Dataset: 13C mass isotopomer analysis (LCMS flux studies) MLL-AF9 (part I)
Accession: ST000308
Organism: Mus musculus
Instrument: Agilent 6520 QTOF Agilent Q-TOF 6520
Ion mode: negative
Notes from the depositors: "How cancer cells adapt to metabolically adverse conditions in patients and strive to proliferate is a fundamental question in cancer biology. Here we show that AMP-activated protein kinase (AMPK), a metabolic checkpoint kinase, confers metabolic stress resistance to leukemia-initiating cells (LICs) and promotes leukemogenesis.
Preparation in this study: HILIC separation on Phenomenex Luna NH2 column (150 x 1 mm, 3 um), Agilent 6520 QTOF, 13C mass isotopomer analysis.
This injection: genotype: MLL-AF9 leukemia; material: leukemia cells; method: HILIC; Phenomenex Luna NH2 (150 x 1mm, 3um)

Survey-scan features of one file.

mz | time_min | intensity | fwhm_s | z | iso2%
996.013 | 0.18 | 2.2e4 | 4 | 1 | -
700.527 | 1.49 | 1.9e4 | 30 | 1 | -
750.544 | 1.49 | 1.8e4 | 29 | 1 | 17
671.267 | 1.51 | 6.3e3 | 5 | - | -
449.172 | 1.53 | 1.5e4 | 5 | - | -
421.142 | 1.53 | 6.5e3 | 5 | - | -
247.040 | 1.58 | 2.2e4 | 9 | 1 | 45
345.088 | 1.58 | 1.0e4 | 9 | - | -
274.051 | 1.58 | 6.6e3 | 9 | - | -
388.130 | 1.58 | 6.3e3 | 9 | - | -
312.907 | 1.61 | 6.4e3 | 8 | 1 | 40
331.104 | 1.61 | 6.0e3 | 9 | - | -
208.933 | 1.63 | 1.2e4 | 11 | 1 | 47
286.911 | 1.63 | 7.1e3 | 9 | - | -
232.924 | 1.64 | 2.0e4 | 9 | - | -
258.920 | 1.64 | 1.6e4 | 9 | - | -
172.957 | 1.64 | 1.5e4 | 10 | - | -
616.234 | 1.64 | 1.1e4 | 15 | 1 | 41
634.245 | 1.64 | 1.0e4 | 10 | - | -
154.947 | 1.64 | 7.4e3 | 9 | - | -
217.003 | 1.66 | 1.3e4 | 12 | - | -
539.252 | 1.71 | 2.1e4 | 7 | 1 | 17
497.251 | 1.73 | 7.1e3 | 12 | 1 | -
473.216 | 1.84 | 5.1e4 | 16 | 1 | 7
445.185 | 1.84 | 4.9e4 | 16 | 1 | 7
449.172 | 1.84 | 3.5e4 | 19 | 1 | 38
671.266 | 1.84 | 3.3e4 | 14 | 1 | 40
465.163 | 1.84 | 6.7e3 | 12 | 1 | -
389.289 | 1.86 | 4.5e5 | 17 | 1 | 5
695.311 | 1.86 | 2.4e4 | 13 | 1 | 13
407.256 | 1.86 | 2.2e4 | 17 | 1 | -
205.158 | 1.86 | 8.5e3 | 12 | 1 | -
421.142 | 1.88 | 3.4e4 | 22 | 1 | 37
255.231 | 1.88 | 3.1e4 | 15 | 1 | 2
431.302 | 1.88 | 2.5e4 | 12 | 1 | -
409.266 | 1.88 | 1.9e4 | 19 | 1 | 29
415.304 | 1.88 | 1.6e4 | 17 | 1 | -
433.314 | 1.88 | 1.3e4 | 15 | 1 | -
845.632 | 1.89 | 7.1e3 | 24 | - | -
766.537 | 1.89 | 6.7e3 | 15 | 1 | -
283.263 | 1.91 | 2.1e5 | 19 | 1 | 2
742.538 | 1.91 | 1.0e5 | 15 | 1 | 12
413.275 | 1.91 | 6.3e3 | 11 | - | -
728.557 | 1.91 | 6.2e3 | 17 | 1 | -
750.543 | 1.93 | 6.2e4 | 15 | 1 | 15
700.528 | 1.93 | 5.3e4 | 15 | 1 | -
564.342 | 1.94 | 1.3e4 | 11 | 1 | 9
726.543 | 1.94 | 8.9e3 | 16 | 1 | -
768.552 | 1.94 | 6.4e3 | 17 | 1 | -
59.014 | 1.98 | 6.3e5 | 22 | 1 | -
417.320 | 1.99 | 4.5e6 | 21 | 1 | 4
820.604 | 1.99 | 5.9e3 | 10 | 1 | -
445.352 | 2.01 | 5.9e4 | 12 | 1 | 7
846.640 | 2.01 | 1.1e4 | 14 | 1 | -
715.607 | 2.01 | 9.1e3 | 21 | 1 | -
675.519 | 2.01 | 7.8e3 | 8 | - | -
403.306 | 2.03 | 4.5e4 | 27 | 1 | 11
611.361 | 2.03 | 1.6e4 | 18 | 1 | 30
625.504 | 2.03 | 1.0e4 | 9 | - | -
702.585 | 2.03 | 9.8e3 | 5 | - | -
551.343 | 2.03 | 9.3e3 | 10 | 1 | 29
818.621 | 2.03 | 7.9e3 | 27 | 1 | -
806.587 | 2.03 | 7.6e3 | 22 | 1 | 55
426.352 | 2.03 | 7.2e3 | 9 | - | -
654.537 | 2.03 | 6.7e3 | 6 | - | -
849.660 | 2.03 | 6.3e3 | 27 | 1 | 38
599.517 | 2.03 | 6.0e3 | 10 | - | -
601.461 | 2.04 | 3.1e4 | 8 | - | -
652.522 | 2.04 | 8.1e3 | 10 | - | -
703.569 | 2.04 | 6.4e3 | 15 | - | -
365.245 | 2.06 | 1.2e5 | 32 | 1 | 36
822.584 | 2.06 | 1.2e4 | 17 | 1 | 45
402.314 | 2.06 | 8.4e3 | 18 | - | -
708.646 | 2.06 | 8.4e3 | 17 | 1 | -
687.405 | 2.06 | 6.4e3 | 10 | 1 | -
681.554 | 2.08 | 1.3e4 | 6 | - | -
706.633 | 2.08 | 1.1e4 | 12 | 1 | -
692.653 | 2.08 | 9.0e3 | 17 | 1 | -
431.333 | 2.08 | 7.9e3 | 8 | - | -
631.500 | 2.09 | 3.0e4 | 13 | 1 | 36
604.523 | 2.09 | 1.9e4 | 13 | - | -
605.518 | 2.09 | 7.1e3 | 12 | - | -
393.276 | 2.11 | 4.2e6 | 17 | 1 | 34
629.487 | 2.11 | 5.0e4 | 13 | 1 | -
602.526 | 2.11 | 4.6e4 | 14 | - | -
790.596 | 2.11 | 6.5e3 | 25 | 1 | 59
627.477 | 2.13 | 6.5e4 | 11 | 1 | -
491.342 | 2.13 | 1.9e4 | 8 | 1 | -
435.319 | 2.13 | 6.3e3 | 6 | - | -
683.592 | 2.14 | 5.6e4 | 20 | - | -
684.600 | 2.16 | 1.1e5 | 20 | 1 | 34
527.316 | 2.16 | 2.3e4 | 10 | 1 | 46
1015.225 | 2.16 | 7.3e3 | 11 | 1 | -
421.308 | 2.18 | 8.9e4 | 17 | 1 | 37
653.487 | 2.18 | 2.8e4 | 8 | - | -
733.574 | 2.18 | 9.9e3 | 20 | 1 | -
1017.222 | 2.18 | 8.1e3 | 11 | 1 | 61
587.320 | 2.19 | 1.9e4 | 15 | 1 | 58
663.529 | 2.19 | 8.3e3 | 18 | - | -
737.338 | 2.19 | 6.6e3 | 18 | 1 | 75
682.590 | 2.21 | 1.1e5 | 20 | - | -
688.604 | 2.21 | 8.1e3 | 8 | - | -
435.323 | 2.23 | 6.4e3 | 12 | - | -
680.558 | 2.24 | 2.1e4 | 19 | - | -
685.435 | 2.24 | 9.4e3 | 7 | 1 | 76
668.609 | 2.26 | 5.8e4 | 16 | 1 | 53
658.575 | 2.26 | 4.0e4 | 15 | - | -
955.972 | 2.26 | 3.7e4 | 13 | 1 | 34
657.557 | 2.26 | 3.4e4 | 4 | - | -
996.012 | 2.26 | 2.4e4 | 4 | 1 | -
473.382 | 2.26 | 1.9e4 | 12 | 1 | 8
635.486 | 2.26 | 1.3e4 | 8 | - | -
119.036 | 2.26 | 9.3e3 | 11 | - | -
805.984 | 2.26 | 7.0e3 | 4 | - | -
441.131 | 2.28 | 2.9e5 | 7 | 1 | 43
449.337 | 2.28 | 1.2e5 | 7 | 1 | 37
677.546 | 2.28 | 7.8e4 | 16 | 1 | 59
659.542 | 2.28 | 7.6e4 | 13 | 1 | 43
233.153 | 2.28 | 6.7e4 | 4 | 1 | -
656.570 | 2.28 | 6.6e4 | 17 | - | -
635.206 | 2.28 | 2.5e4 | 9 | 1 | 52
642.591 | 2.28 | 2.4e4 | 19 | 1 | 40
321.074 | 2.28 | 2.2e4 | 7 | 1 | 43
515.149 | 2.28 | 1.2e4 | 8 | 1 | 48
395.093 | 2.28 | 1.0e4 | 6 | - | -
751.560 | 2.28 | 8.2e3 | 5 | - | -
705.551 | 2.28 | 7.0e3 | 18 | - | -
637.482 | 2.28 | 6.7e3 | 7 | - | -
405.155 | 2.29 | 8.4e4 | 8 | 1 | 12
467.312 | 2.29 | 2.3e4 | 34 | 1 | 35
409.307 | 2.29 | 2.1e4 | 4 | - | -
425.303 | 2.29 | 1.9e4 | 16 | 1 | 40
701.587 | 2.29 | 1.5e4 | 7 | 1 | -
501.097 | 2.29 | 1.4e4 | 5 | - | -
599.228 | 2.29 | 1.4e4 | 10 | 1 | 23
453.329 | 2.29 | 9.1e3 | 11 | - | -
503.095 | 2.29 | 8.2e3 | 5 | 1 | -
479.173 | 2.29 | 7.3e3 | 9 | 1 | -
359.116 | 2.29 | 6.9e3 | 15 | 1 | 18
521.107 | 2.31 | 2.4e4 | 6 | 1 | -
285.097 | 2.31 | 2.0e4 | 9 | 1 | 13
271.099 | 2.31 | 2.0e4 | 5 | 1 | -
465.296 | 2.31 | 1.1e4 | 8 | - | -
399.052 | 2.31 | 1.1e4 | 4 | 1 | 46
579.079 | 2.31 | 6.9e3 | 7 | 1 | 33
345.115 | 2.31 | 6.7e3 | 10 | 1 | -
556.320 | 2.33 | 1.0e5 | 5 | 1 | -
528.288 | 2.33 | 3.2e4 | 5 | - | -
552.331 | 2.33 | 2.2e4 | 5 | 1 | -
506.324 | 2.33 | 1.9e4 | 5 | 1 | -
525.144 | 2.33 | 1.2e4 | 6 | 1 | -
520.110 | 2.33 | 1.1e4 | 6 | - | -
391.287 | 2.33 | 6.6e3 | 5 | - | -
504.285 | 2.33 | 6.5e3 | 4 | - | -
514.310 | 2.33 | 6.4e3 | 5 | - | -
564.350 | 2.33 | 5.9e3 | 5 | - | -
530.301 | 2.34 | 3.5e5 | 6 | 1 | 35
554.344 | 2.34 | 2.5e5 | 5 | 1 | -
480.308 | 2.34 | 8.2e4 | 6 | 1 | 6
580.358 | 2.34 | 5.9e4 | 5 | 1 | -
542.338 | 2.34 | 3.2e4 | 6 | 1 | -
566.379 | 2.34 | 2.2e4 | 5 | 1 | -
255.231 | 2.34 | 1.7e4 | 7 | 1 | -
502.269 | 2.34 | 1.6e4 | 7 | 1 | -
1025.635 | 2.34 | 1.4e4 | 5 | 1 | 47
526.315 | 2.34 | 1.2e4 | 5 | - | -
235.179 | 2.34 | 1.1e4 | 8 | - | -
492.346 | 2.34 | 9.9e3 | 8 | 1 | -
1051.650 | 2.34 | 7.0e3 | 5 | 1 | -
558.330 | 2.36 | 2.1e5 | 7 | 1 | 35
582.375 | 2.36 | 1.2e5 | 6 | 1 | 12
540.364 | 2.36 | 5.8e4 | 6 | 1 | -
508.339 | 2.36 | 4.2e4 | 6 | 1 | 9
466.327 | 2.36 | 2.7e4 | 7 | - | -
1053.662 | 2.36 | 1.4e4 | 5 | 1 | 48
1011.646 | 2.36 | 6.7e3 | 5 | 1 | 49
588.259 | 2.36 | 6.4e3 | 6 | - | -
516.320 | 2.38 | 9.8e4 | 7 | 1 | 35
388.153 | 2.38 | 1.0e4 | 7 | 1 | -
332.058 | 2.39 | 1.7e4 | 7 | - | -
334.054 | 2.39 | 5.9e3 | 6 | - | -
782.510 | 2.41 | 9.5e3 | 12 | 1 | -
546.344 | 2.41 | 6.6e3 | 6 | - | -
808.531 | 2.44 | 7.1e3 | 20 | 1 | -
742.537 | 2.46 | 3.2e4 | 26 | - | -
701.528 | 2.48 | 1.5e4 | 44 | - | -
248.972 | 2.51 | 3.8e4 | 45 | 1 | -
790.593 | 2.51 | 7.9e3 | 34 | - | -
700.527 | 2.53 | 2.8e4 | 69 | - | -
770.479 | 2.54 | 6.9e3 | 13 | 1 | 46
844.624 | 2.54 | 6.8e3 | 51 | - | -
750.542 | 2.56 | 3.5e4 | 76 | 1 | 17
421.225 | 2.56 | 2.6e4 | 6 | 1 | -
421.306 | 2.56 | 2.5e4 | 14 | 1 | 36
445.351 | 2.58 | 8.2e3 | 14 | 1 | -
528.272 | 2.58 | 6.6e3 | 7 | 1 | -
321.209 | 2.59 | 6.8e3 | 7 | 1 | -
842.626 | 2.61 | 1.3e4 | 49 | - | -
293.177 | 2.64 | 2.2e4 | 6 | 1 | 7
250.144 | 2.64 | 6.0e3 | 9 | - | -
865.501 | 2.66 | 7.1e4 | 8 | 1 | 22
810.537 | 2.66 | 9.2e3 | 24 | - | -
465.302 | 2.69 | 3.7e4 | 8 | 1 | 11
279.161 | 2.69 | 5.8e3 | 8 | - | -
339.199 | 2.73 | 5.3e4 | 8 | 1 | -
265.147 | 2.73 | 3.8e4 | 7 | 1 | 6
429.079 | 2.73 | 1.8e4 | 7 | 1 | 12
841.502 | 2.73 | 1.4e4 | 9 | 1 | -
822.576 | 2.76 | 6.2e3 | 34 | - | -
325.183 | 2.78 | 8.1e4 | 8 | 1 | 6
791.487 | 2.78 | 6.4e4 | 9 | 1 | -
524.277 | 2.78 | 8.8e3 | 9 | 1 | -
500.277 | 2.79 | 3.8e4 | 9 | 1 | 13
843.518 | 2.79 | 1.9e4 | 10 | 1 | -
843.627 | 2.79 | 7.5e3 | 50 | - | -
817.502 | 2.81 | 6.2e4 | 10 | 1 | -
736.471 | 2.81 | 8.3e3 | 32 | - | -
311.167 | 2.83 | 8.6e4 | 8 | 1 | 7
460.282 | 2.83 | 7.3e3 | 8 | 1 | -
183.011 | 2.83 | 6.1e3 | 12 | 1 | -
462.298 | 2.84 | 7.2e4 | 9 | 1 | -
729.471 | 2.84 | 1.3e4 | 9 | 1 | -
279.038 | 2.86 | 4.5e4 | 26 | 1 | 38
476.277 | 2.86 | 2.0e4 | 10 | 1 | -
767.487 | 2.86 | 1.0e4 | 11 | - | -
768.514 | 2.86 | 5.9e3 | 7 | - | -
436.282 | 2.88 | 2.9e5 | 10 | 1 | -
478.292 | 2.88 | 6.7e4 | 10 | 1 | -
243.061 | 2.88 | 1.7e4 | 26 | - | -
494.242 | 2.88 | 8.2e3 | 8 | 1 | 48
297.152 | 2.89 | 2.9e4 | 8 | 1 | 6
717.470 | 2.91 | 3.2e4 | 10 | 1 | -
917.600 | 2.91 | 9.1e3 | 9 | 1 | 27
452.277 | 2.93 | 1.3e5 | 11 | 1 | 5
480.309 | 2.94 | 3.7e5 | 11 | 1 | 5
464.313 | 2.94 | 9.5e4 | 12 | 1 | -
743.490 | 2.94 | 3.8e4 | 11 | 1 | -
450.275 | 2.94 | 1.2e4 | 6 | - | -
961.625 | 2.94 | 6.1e3 | 9 | 1 | 21
769.503 | 2.96 | 3.2e4 | 14 | 1 | -
538.267 | 2.96 | 1.2e4 | 13 | 1 | 41
438.296 | 2.98 | 4.5e4 | 13 | 1 | -
793.502 | 2.99 | 4.8e4 | 17 | 1 | -
209.084 | 3.01 | 1.4e4 | 10 | 1 | 10
819.518 | 3.03 | 1.7e5 | 13 | 1 | 16
466.328 | 3.08 | 1.5e4 | 7 | 1 | 9
327.233 | 3.08 | 9.3e3 | 12 | 1 | -
795.516 | 3.16 | 2.5e4 | 26 | 1 | -
303.232 | 3.18 | 3.5e4 | 12 | 1 | -
309.278 | 3.18 | 8.9e3 | 12 | - | -
207.137 | 3.18 | 7.7e3 | 12 | 1 | -
307.263 | 3.19 | 1.0e4 | 13 | 1 | -
363.325 | 3.21 | 1.2e4 | 13 | 1 | -
305.246 | 3.21 | 6.6e3 | 13 | - | -
281.247 | 3.23 | 1.2e5 | 13 | 1 | -
719.486 | 3.23 | 3.5e4 | 17 | 1 | 12
283.264 | 3.24 | 7.9e5 | 12 | 1 | 2
373.294 | 3.24 | 1.5e4 | 15 | 1 | 8
379.251 | 3.24 | 7.5e3 | 14 | - | -
465.160 | 3.24 | 6.2e3 | 47 | 1 | -
319.239 | 3.26 | 5.8e3 | 14 | 1 | 39
745.502 | 3.28 | 1.2e5 | 18 | 1 | 11
279.232 | 3.28 | 2.7e4 | 13 | 1 | -
269.247 | 3.28 | 1.3e4 | 13 | 1 | -
311.294 | 3.28 | 1.1e4 | 16 | 1 | -
473.383 | 3.28 | 7.0e3 | 35 | 1 | -
255.232 | 3.31 | 4.4e5 | 14 | 1 | 2
797.534 | 3.34 | 2.5e4 | 24 | 1 | -
253.216 | 3.34 | 2.3e4 | 15 | 1 | -
771.517 | 3.38 | 8.4e4 | 20 | 1 | -
451.337 | 3.38 | 6.8e3 | 36 | 1 | -
241.216 | 3.39 | 1.1e4 | 16 | 1 | -
555.271 | 3.41 | 6.9e3 | 16 | 1 | -
449.338 | 3.43 | 1.8e4 | 40 | - | -
511.301 | 3.43 | 1.6e4 | 17 | 1 | -
365.340 | 3.44 | 1.5e4 | 18 | 1 | -
227.200 | 3.46 | 2.7e4 | 16 | 1 | -
509.287 | 3.49 | 2.4e4 | 17 | 1 | -
507.271 | 3.53 | 7.8e3 | 17 | 1 | -
353.047 | 3.53 | 6.8e3 | 14 | 1 | 10
726.542 | 3.58 | 7.2e3 | 220 | 1 | -
483.271 | 3.59 | 2.2e4 | 19 | 1 | 9
822.566 | 3.59 | 1.6e4 | 58 | 1 | 52
217.038 | 3.61 | 5.9e4 | 55 | 1 | 38
712.468 | 3.64 | 1.5e4 | 29 | 1 | 46
481.256 | 3.64 | 5.8e3 | 18 | 1 | -
736.512 | 3.66 | 7.0e3 | 29 | - | -
738.485 | 3.73 | 3.1e4 | 29 | 1 | -
199.169 | 3.74 | 6.0e3 | 21 | 1 | -
740.484 | 3.78 | 1.4e4 | 29 | - | -
762.526 | 3.81 | 1.1e4 | 29 | - | -
693.470 | 3.81 | 7.8e3 | 19 | - | -
130.086 | 3.83 | 1.3e5 | 37 | 1 | 1
719.485 | 3.83 | 2.0e4 | 22 | 1 | -
721.499 | 3.83 | 1.0e4 | 27 | 1 | -
766.502 | 3.84 | 1.3e4 | 32 | 1 | -
788.538 | 3.86 | 1.0e4 | 28 | - | -
765.504 | 3.89 | 1.4e4 | 33 | - | -
747.517 | 3.93 | 4.1e4 | 31 | 1 | -
773.533 | 3.94 | 7.8e4 | 33 | 1 | -
764.501 | 3.94 | 3.0e4 | 32 | - | -
293.175 | 4.08 | 1.3e4 | 25 | 1 | -
171.138 | 4.11 | 8.4e3 | 29 | - | -
367.356 | 4.18 | 6.6e3 | 31 | - | -
157.122 | 4.26 | 3.2e4 | 29 | - | -
790.517 | 4.28 | 1.1e4 | 69 | - | -
285.098 | 4.34 | 1.1e4 | 62 | 1 | -
405.154 | 4.36 | 5.2e4 | 58 | - | -
271.100 | 4.38 | 7.3e3 | 60 | - | -
407.155 | 4.38 | 6.7e3 | 60 | - | -
599.231 | 4.39 | 1.5e4 | 63 | - | -
525.142 | 4.39 | 8.7e3 | 49 | - | -
406.157 | 4.43 | 1.7e4 | 59 | - | -
466.165 | 4.44 | 9.7e3 | 57 | - | -
600.233 | 4.44 | 7.6e3 | 63 | - | -
333.090 | 4.48 | 1.0e5 | 31 | 1 | 7
289.100 | 4.48 | 2.6e4 | 31 | - | -
192.048 | 4.49 | 1.2e5 | 29 | 1 | 6
465.164 | 4.51 | 2.7e4 | 55 | - | -
369.067 | 4.53 | 8.3e3 | 30 | - | -
143.107 | 4.53 | 6.5e3 | 35 | 1 | -
116.071 | 4.66 | 1.2e4 | 42 | 1 | -
491.340 | 4.68 | 7.7e3 | 40 | 1 | -
164.070 | 4.71 | 3.7e4 | 25 | 1 | -
619.288 | 4.86 | 6.0e3 | 38 | - | -
203.082 | 4.91 | 1.1e4 | 19 | 1 | -
883.534 | 4.98 | 4.1e4 | 39 | 1 | -
148.042 | 4.99 | 7.3e3 | 31 | - | -
857.519 | 5.01 | 5.4e4 | 34 | 1 | -
748.521 | 5.09 | 5.8e4 | 42 | - | -
571.288 | 5.13 | 1.0e4 | 44 | - | -
722.505 | 5.13 | 6.6e3 | 48 | - | -
747.518 | 5.14 | 1.3e5 | 42 | - | -
807.502 | 5.14 | 4.4e4 | 39 | 1 | -
749.525 | 5.16 | 1.9e4 | 54 | - | -
597.303 | 5.16 | 1.1e4 | 38 | - | -
599.318 | 5.18 | 3.6e4 | 37 | 1 | 8
721.502 | 5.21 | 1.5e4 | 43 | - | -
833.519 | 5.23 | 5.4e4 | 46 | 1 | -
125.017 | 5.23 | 1.1e4 | 29 | 1 | 6
228.080 | 5.23 | 7.1e3 | 30 | - | -
809.512 | 5.23 | 6.1e3 | 44 | 1 | 20
761.578 | 5.24 | 2.2e4 | 45 | - | -
687.545 | 5.26 | 8.5e3 | 41 | 1 | -
182.011 | 5.26 | 6.3e3 | 41 | - | -
835.525 | 5.28 | 8.7e3 | 49 | 1 | -
860.538 | 5.29 | 9.9e3 | 58 | - | -
477.370 | 5.29 | 8.1e3 | 53 | - | -
737.536 | 5.31 | 8.5e4 | 49 | 1 | -
859.532 | 5.34 | 2.1e4 | 62 | - | -
215.032 | 5.34 | 1.2e4 | 52 | - | -
762.579 | 5.34 | 1.0e4 | 46 | - | -
179.055 | 5.34 | 6.6e3 | 57 | - | -
735.537 | 5.38 | 4.0e4 | 67 | - | -
774.537 | 5.38 | 1.2e4 | 58 | - | -
739.541 | 5.39 | 3.9e4 | 51 | - | -
734.534 | 5.43 | 8.9e4 | 68 | - | -
763.589 | 5.43 | 6.6e3 | 58 | - | -
773.534 | 5.44 | 2.5e4 | 51 | - | -
869.555 | 5.48 | 9.5e3 | 50 | 1 | -
135.030 | 5.49 | 3.8e4 | 30 | - | -
843.543 | 5.51 | 8.5e3 | 79 | 1 | -
114.055 | 5.63 | 2.3e4 | 41 | - | -
775.548 | 5.64 | 1.6e4 | 65 | - | -
764.551 | 5.69 | 8.5e3 | 63 | - | -
717.436 | 5.74 | 6.2e3 | 47 | - | -
715.434 | 5.78 | 1.4e4 | 45 | - | -
740.518 | 5.79 | 2.7e4 | 70 | 1 | 42
736.541 | 5.84 | 4.5e4 | 139 | - | -
716.439 | 5.86 | 6.4e3 | 38 | - | -
766.516 | 6.11 | 8.6e4 | 61 | 1 | 43
790.559 | 6.13 | 3.0e4 | 64 | 1 | -
716.518 | 6.13 | 7.6e3 | 63 | - | -
769.518 | 6.14 | 1.4e4 | 63 | - | -
130.050 | 6.51 | 2.3e4 | 53 | - | -
192.065 | 6.51 | 1.3e4 | 23 | - | -
268.075 | 6.51 | 6.0e3 | 48 | - | -
267.072 | 6.58 | 3.4e4 | 49 | - | -
792.532 | 6.66 | 8.2e4 | 65 | 1 | -
795.533 | 6.66 | 1.5e4 | 64 | - | -
816.569 | 6.74 | 3.5e4 | 79 | 1 | -
794.532 | 6.76 | 3.5e4 | 66 | - | -
819.550 | 6.88 | 1.1e4 | 76 | - | -
465.168 | 6.89 | 8.7e3 | 89 | - | -
175.042 | 6.93 | 7.6e3 | 450 | - | -
190.053 | 6.98 | 1.3e4 | 11 | 1 | -
820.549 | 6.99 | 9.3e3 | 87 | - | -
818.552 | 7.01 | 2.1e4 | 67 | - | -
166.017 | 7.06 | 1.6e4 | 15 | 1 | -
842.581 | 7.09 | 8.8e3 | 96 | - | -
242.079 | 7.13 | 1.7e4 | 40 | - | -
292.071 | 7.16 | 1.4e4 | 41 | - | -
316.116 | 7.21 | 6.5e3 | 39 | - | -
180.065 | 7.24 | 2.1e4 | 39 | 1 | -
881.569 | 7.29 | 1.6e4 | 32 | 1 | 22
381.109 | 7.31 | 2.0e4 | 29 | - | -
909.551 | 7.33 | 7.4e3 | 110 | - | -
499.050 | 7.44 | 1.4e4 | 14 | 1 | -
907.585 | 7.44 | 7.3e3 | 31 | 1 | -
124.007 | 7.46 | 6.1e5 | 24 | 1 | 5
